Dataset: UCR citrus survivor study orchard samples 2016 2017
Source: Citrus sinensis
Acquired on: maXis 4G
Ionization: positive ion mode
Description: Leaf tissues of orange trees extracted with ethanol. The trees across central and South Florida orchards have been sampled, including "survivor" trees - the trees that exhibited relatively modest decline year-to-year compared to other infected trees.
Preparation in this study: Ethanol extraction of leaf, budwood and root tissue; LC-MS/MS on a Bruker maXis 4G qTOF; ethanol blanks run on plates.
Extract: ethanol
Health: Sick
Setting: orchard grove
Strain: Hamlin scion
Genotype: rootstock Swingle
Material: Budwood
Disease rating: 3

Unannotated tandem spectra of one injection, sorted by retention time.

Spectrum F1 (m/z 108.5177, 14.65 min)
98.0134 ... 100.0, 96.0094 ... 38.0, 87.0051 ... 30.8, 97.0096 ... 22.6, 107.0170 ... 20.1, 106.0147 ... 8.7, 100.0172 ... 7.9, 99.9604 ... 4.8, 97.9491 ... 4.4, 105.0180 ... 4.1, 103.0294 ... 4.0

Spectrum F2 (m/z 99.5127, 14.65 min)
97.0097 ... 100.0, 88.0046 ... 36.6, 98.0075 ... 26.4, 89.0020 ... 5.9, 87.0067 ... 5.1

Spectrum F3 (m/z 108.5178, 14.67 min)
98.0148 ... 100.0, 96.0095 ... 56.5, 87.0046 ... 50.9, 97.0110 ... 14.5, 86.0069 ... 11.7, 98.9522 ... 10.0, 105.0149 ... 7.4, 90.9473 ... 6.9, 103.0114 ... 6.9, 101.0123 ... 6.3, 99.0145 ... 5.8, 106.0160 ... 5.8, 82.0162 ... 5.6, 93.0349 ... 5.6

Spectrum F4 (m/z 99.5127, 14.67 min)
97.0101 ... 100.0, 88.0047 ... 41.0, 87.0051 ... 9.2, 98.0075 ... 8.8, 88.0241 ... 5.2, 92.9486 ... 4.8

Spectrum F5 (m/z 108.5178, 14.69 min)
87.0054 ... 100.0, 96.0102 ... 99.1, 98.0127 ... 37.2, 97.0083 ... 20.7, 95.0112 ... 11.5, 105.0160 ... 11.3, 88.0056 ... 10.2, 86.0072 ... 10.0, 95.0290 ... 8.0, 77.9981 ... 7.2, 99.9511 ... 7.2, 100.0121 ... 6.7, 104.0395 ... 6.3, 106.0122 ... 5.9

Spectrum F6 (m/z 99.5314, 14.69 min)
97.0096 ... 100.0, 88.0044 ... 76.8, 98.0085 ... 30.7, 96.0090 ... 21.4, 87.0046 ... 17.0, 88.0230 ... 12.9, 78.9962 ... 7.7, 90.0021 ... 7.1, 74.9288 ... 5.6, 89.9518 ... 5.2, 74.9407 ... 4.8, 93.9564 ... 4.6

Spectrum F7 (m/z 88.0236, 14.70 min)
86.0061 ... 100.0

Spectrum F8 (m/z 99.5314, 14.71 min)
97.0094 ... 100.0, 87.0048 ... 86.4, 96.0099 ... 56.5, 88.0239 ... 27.9, 88.0040 ... 26.0, 98.0088 ... 15.5, 90.9494 ... 6.1, 89.0027 ... 5.0, 97.0580 ... 3.5

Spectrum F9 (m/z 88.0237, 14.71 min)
86.0070 ... 100.0, 77.9985 ... 80.4

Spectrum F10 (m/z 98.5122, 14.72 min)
87.0047 ... 100.0, 96.0093 ... 77.5, 88.0202 ... 10.0, 86.0051 ... 7.7, 95.0313 ... 6.9, 97.0088 ... 6.3, 77.9998 ... 5.8, 90.9495 ... 4.5, 87.9999 ... 3.2, 85.9673 ... 3.1, 90.0097 ... 3.1

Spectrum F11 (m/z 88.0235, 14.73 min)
78.0036 ... 100.0, 86.0019 ... 81.2

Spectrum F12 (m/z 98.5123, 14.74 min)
96.0096 ... 100.0, 87.0048 ... 76.8, 97.0093 ... 16.0, 78.0006 ... 7.0, 90.9456 ... 4.2, 86.0076 ... 4.0, 96.1054 ... 4.0

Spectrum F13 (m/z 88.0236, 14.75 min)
86.0086 ... 100.0, 77.0019 ... 45.5, 77.9984 ... 17.9, 82.9954 ... 15.4

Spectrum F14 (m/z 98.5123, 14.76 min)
87.0046 ... 100.0, 96.0091 ... 91.0, 77.9995 ... 5.6, 90.9495 ... 5.3, 86.0075 ... 4.6

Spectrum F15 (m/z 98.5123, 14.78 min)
96.0094 ... 100.0, 87.0044 ... 87.9, 95.0120 ... 5.1, 77.9998 ... 4.8, 90.9490 ... 3.4

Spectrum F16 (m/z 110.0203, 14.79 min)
87.0045 ... 100.0, 96.0094 ... 65.1, 99.0131 ... 22.7, 105.0145 ... 11.2, 110.0204 ... 10.0, 98.0144 ... 7.0, 77.9997 ... 5.8, 95.0118 ... 5.0, 86.0062 ... 4.3, 108.0179 ... 3.7, 99.9478 ... 3.3, 88.0053 ... 3.0

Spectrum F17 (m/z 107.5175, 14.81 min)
86.0058 ... 100.0, 87.0038 ... 88.3, 95.0108 ... 77.6, 96.0059 ... 24.5, 88.9522 ... 23.4, 81.9982 ... 14.9, 99.0111 ... 13.8, 97.0168 ... 13.3, 85.0063 ... 12.2

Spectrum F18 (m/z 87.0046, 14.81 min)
87.0028 ... 100.0, 77.0000 ... 16.8, 78.0001 ... 16.8, 84.0094 ... 9.9

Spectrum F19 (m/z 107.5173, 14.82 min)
86.0068 ... 100.0, 95.0109 ... 97.0, 87.0047 ... 52.1, 96.0091 ... 52.1, 98.0176 ... 15.4, 94.0072 ... 12.0, 79.9763 ... 10.5, 85.0050 ... 10.5, 97.9548 ... 9.4, 97.0090 ... 6.7, 104.0169 ... 6.0, 96.8932 ... 4.9

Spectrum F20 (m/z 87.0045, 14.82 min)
87.0050 ... 100.0, 77.0017 ... 44.9

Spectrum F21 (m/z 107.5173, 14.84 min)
86.0064 ... 100.0, 95.0118 ... 50.3, 87.0055 ... 39.9, 76.9999 ... 20.5, 104.0190 ... 13.7, 98.0161 ... 13.4, 96.0118 ... 10.1, 104.0384 ... 9.5, 78.9994 ... 9.2, 82.9944 ... 8.6, 91.9405 ... 7.7, 89.9345 ... 6.0

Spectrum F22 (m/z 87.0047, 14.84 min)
87.0041 ... 100.0, 77.0026 ... 27.0, 85.0108 ... 25.2

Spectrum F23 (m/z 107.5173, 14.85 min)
95.0127 ... 100.0, 86.0072 ... 94.7, 76.9989 ... 25.3, 104.0171 ... 21.1, 96.0104 ... 19.3, 97.0073 ... 16.8, 87.0032 ... 11.2, 90.0049 ... 11.2, 88.0019 ... 10.5, 97.9357 ... 10.2, 89.0038 ... 8.1, 97.9516 ... 6.3, 99.0093 ... 3.9

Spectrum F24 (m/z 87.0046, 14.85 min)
87.0039 ... 100.0, 77.9990 ... 69.3, 82.0035 ... 57.4, 77.0000 ... 36.0, 81.9585 ... 33.3

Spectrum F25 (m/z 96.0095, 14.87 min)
86.0080 ... 100.0, 78.0000 ... 80.4, 85.0059 ... 58.8, 96.0072 ... 45.1

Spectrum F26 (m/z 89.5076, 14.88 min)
87.0047 ... 100.0, 77.9986 ... 6.4, 86.0064 ... 3.1

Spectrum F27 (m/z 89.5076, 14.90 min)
87.0042 ... 100.0, 77.9995 ... 4.4, 86.0082 ... 3.4

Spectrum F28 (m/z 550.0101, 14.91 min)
526.9920 ... 100.0, 527.4948 ... 34.7, 133.9707 ... 16.7, 115.9593 ... 16.6, 538.5034 ... 14.8, 527.9973 ... 9.1, 538.9945 ... 7.9, 525.9893 ... 7.6, 131.9780 ... 7.0, 151.9812 ... 5.8, 539.5086 ... 5.5, 453.9574 ... 5.2, 537.0037 ... 4.9, 470.9883 ... 4.2

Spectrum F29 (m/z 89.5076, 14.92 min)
87.0042 ... 100.0, 77.9994 ... 9.6, 86.0064 ... 4.0

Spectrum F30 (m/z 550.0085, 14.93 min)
526.9924 ... 100.0, 115.9603 ... 31.5, 527.4962 ... 28.7, 133.9696 ... 27.5, 247.9357 ... 15.5, 538.5060 ... 15.5, 527.9877 ... 7.7, 250.9088 ... 5.8, 526.0023 ... 5.6, 342.9223 ... 4.8, 90.9496 ... 4.7, 539.4983 ... 4.7, 113.9631 ... 4.6, 246.9250 ... 4.2

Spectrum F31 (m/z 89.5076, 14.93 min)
87.0046 ... 100.0, 86.0074 ... 7.1, 77.9985 ... 4.9

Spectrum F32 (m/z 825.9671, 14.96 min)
825.9684 ... 100.0, 337.9027 ... 13.7, 263.9035 ... 10.9, 693.9611 ... 9.8, 261.9113 ... 6.3, 360.8836 ... 5.9, 450.9098 ... 5.8, 429.9204 ... 5.3, 447.9122 ... 5.2, 581.9034 ... 5.2, 675.9860 ... 5.2, 246.9207 ... 5.0, 545.9510 ... 4.7, 745.0724 ... 4.7

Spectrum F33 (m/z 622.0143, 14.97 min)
352.9682 ... 100.0, 476.0009 ... 98.0, 477.9908 ... 94.1, 331.9542 ... 80.4, 538.7621 ... 72.5, 84.9595 ... 70.5, 558.7247 ... 68.6, 212.9014 ... 66.6, 214.9374 ... 62.7, 333.9429 ... 58.8, 413.9807 ... 58.8, 577.0301 ... 58.8, 274.9254 ... 56.8, 455.9957 ... 56.8

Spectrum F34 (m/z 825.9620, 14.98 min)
825.9580 ... 100.0, 693.9467 ... 22.5, 469.9196 ... 21.1, 263.9003 ... 17.0, 581.9326 ... 13.7, 467.9195 ... 12.2, 264.8836 ... 11.7, 261.9051 ... 11.5, 427.9232 ... 11.0, 429.9612 ... 11.0, 337.9075 ... 10.3, 196.9246 ... 10.1, 471.9222 ... 9.8, 244.0587 ... 9.6

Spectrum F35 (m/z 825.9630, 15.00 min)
825.9652 ... 100.0, 693.9560 ... 33.3, 263.8967 ... 27.6, 581.9385 ... 24.7, 378.9086 ... 13.7, 254.9685 ... 12.6, 449.9286 ... 11.6, 335.9134 ... 11.1, 337.9072 ... 10.8, 355.9178 ... 10.8, 695.9357 ... 10.6, 695.9650 ... 10.1, 232.9267 ... 9.8, 823.0690 ... 9.5

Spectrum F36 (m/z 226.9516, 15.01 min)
181.9528 ... 100.0, 186.9576 ... 57.0, 163.9412 ... 50.0, 204.9651 ... 27.6, 184.9707 ... 24.2, 145.9305 ... 19.8, 164.9465 ... 18.6, 113.9670 ... 18.3, 146.9609 ... 15.2, 115.9806 ... 13.4, 168.9238 ... 13.4, 183.9912 ... 12.6, 177.9757 ... 11.9, 142.9675 ... 11.6

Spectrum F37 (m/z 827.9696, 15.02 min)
825.9699 ... 100.0, 827.9639 ... 28.3, 581.9308 ... 23.0, 693.9427 ... 12.4, 357.9075 ... 11.2, 664.2571 ... 9.4, 695.9454 ... 7.8, 733.0964 ... 7.1, 265.9007 ... 6.7, 336.9106 ... 6.2, 693.8831 ... 6.2, 767.9614 ... 6.2, 543.9567 ... 6.0, 561.9214 ... 6.0

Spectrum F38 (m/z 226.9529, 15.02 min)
163.9399 ... 100.0, 186.9552 ... 77.4, 204.9676 ... 63.1, 181.9480 ... 52.2, 146.9605 ... 24.2, 175.0397 ... 24.2, 90.9477 ... 23.9, 128.9506 ... 22.9, 145.9306 ... 22.1, 184.9652 ... 17.1, 174.9839 ... 15.1, 203.9396 ... 14.6, 176.9880 ... 13.8, 131.9729 ... 13.0
